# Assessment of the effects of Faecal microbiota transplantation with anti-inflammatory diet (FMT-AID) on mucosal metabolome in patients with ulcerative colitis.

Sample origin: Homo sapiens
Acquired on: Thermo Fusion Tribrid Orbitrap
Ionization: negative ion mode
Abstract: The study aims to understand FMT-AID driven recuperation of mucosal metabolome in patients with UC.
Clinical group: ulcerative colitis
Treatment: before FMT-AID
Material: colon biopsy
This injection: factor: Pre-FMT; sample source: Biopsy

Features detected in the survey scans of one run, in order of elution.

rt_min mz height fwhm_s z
10.98 520.379 2.3e4 14 -
10.98 285.126 2.0e4 80 -
10.98 615.497 2.0e4 14 -
10.98 789.550 1.8e4 7 -
10.98 366.145 1.8e4 10 -
10.98 398.214 1.5e4 12 -
10.98 309.171 1.5e4 35 -
11.00 412.193 3.8e4 15 -
11.00 636.463 2.0e4 10 -
11.03 612.263 1.1e5 12 1
11.03 598.506 1.1e5 12 1
11.03 676.307 7.7e4 14 1
11.03 325.239 6.9e4 9 1
11.03 398.328 5.4e4 9 -
11.03 598.291 5.3e4 14 -
11.03 383.354 3.6e4 47 -
11.03 582.513 3.3e4 26 1
11.03 491.361 2.8e4 22 -
11.03 550.425 2.0e4 19 -
11.03 325.275 1.8e4 9 -
11.03 277.123 1.8e4 12 -
11.06 422.269 2.7e5 7 -
11.06 518.363 2.6e5 10 1
11.06 626.278 2.3e5 7 1
11.06 557.322 2.0e5 7 1
11.06 494.363 1.0e5 10 1
11.06 349.276 7.1e4 9 -
11.06 135.083 4.0e4 7 -
11.06 251.093 2.0e4 63 -
11.09 540.352 8.7e4 12 -
11.09 478.275 5.2e4 7 -
11.09 478.311 4.4e4 5 -
11.09 113.070 3.9e4 7 -
11.09 166.999 2.4e4 32 -
11.12 552.205 2.3e5 7 1
11.12 271.228 1.4e5 9 -
11.12 368.281 7.7e4 7 -
11.12 452.256 4.0e4 14 -
11.12 510.238 4.0e4 7 -
11.12 513.324 3.5e4 7 -
11.12 313.275 2.0e4 7 -
11.12 173.469 1.9e4 10 -
11.12 537.257 1.8e4 16 -
11.15 375.291 1.2e5 7 -
11.15 691.400 6.9e4 5 -
11.15 519.253 6.5e4 7 -
11.15 588.255 5.4e4 9 -
11.15 553.398 3.1e4 10 -
11.15 135.031 1.8e4 10 -
11.18 77.381 1.4e5 7 -
11.18 616.364 1.2e5 7 -
11.18 443.279 8.4e4 7 -
11.18 447.276 4.1e4 5 -
11.18 490.295 2.6e4 16 -
11.21 717.411 2.6e5 7 1
11.21 596.299 1.9e5 7 1
11.21 399.276 9.9e4 7 -
11.21 249.150 8.9e4 19 1
11.24 556.319 2.4e5 7 -
11.24 485.070 1.9e5 7 -
11.24 506.327 1.0e5 7 -
11.24 652.294 1.0e5 7 1
11.24 583.338 7.4e4 7 -
11.24 558.316 7.0e4 7 -
11.24 448.284 6.3e4 12 -
11.24 77.046 5.5e4 5 -
11.24 638.278 4.5e4 7 -
11.24 702.323 4.3e4 7 -
11.26 239.060 5.8e4 12 -
11.26 479.277 5.0e4 7 -
11.26 281.249 4.7e4 10 -
11.26 119.573 3.9e4 14 -
11.26 119.575 2.5e4 7 -
11.29 614.270 8.9e4 10 1
11.29 478.321 6.5e4 7 -
11.29 536.254 6.2e4 14 -
11.29 461.142 4.0e4 7 -
11.29 506.290 3.8e4 7 -
11.29 478.264 3.6e4 9 -
11.29 608.254 1.9e4 7 -
11.29 632.229 1.8e4 7 -
11.29 538.251 1.8e4 7 -
11.29 449.729 1.8e4 7 -
11.32 616.363 2.0e5 9 1
11.32 361.216 1.7e5 11 1
11.32 439.253 3.9e4 20 1
11.32 563.273 3.4e4 9 -
11.32 333.221 3.0e4 12 -
11.35 413.248 1.5e5 7 1
11.35 297.244 1.4e5 11 -
11.35 434.305 8.3e4 9 -
11.35 519.253 7.9e4 14 1
11.35 389.247 7.6e4 7 -
11.35 546.467 7.3e4 16 1
11.35 451.295 5.5e4 7 -
11.35 267.144 2.9e4 53 -
11.35 263.166 2.2e4 20 -
11.35 115.926 2.0e4 30 -
11.35 394.264 1.9e4 36 -
11.35 171.947 1.7e4 86 -
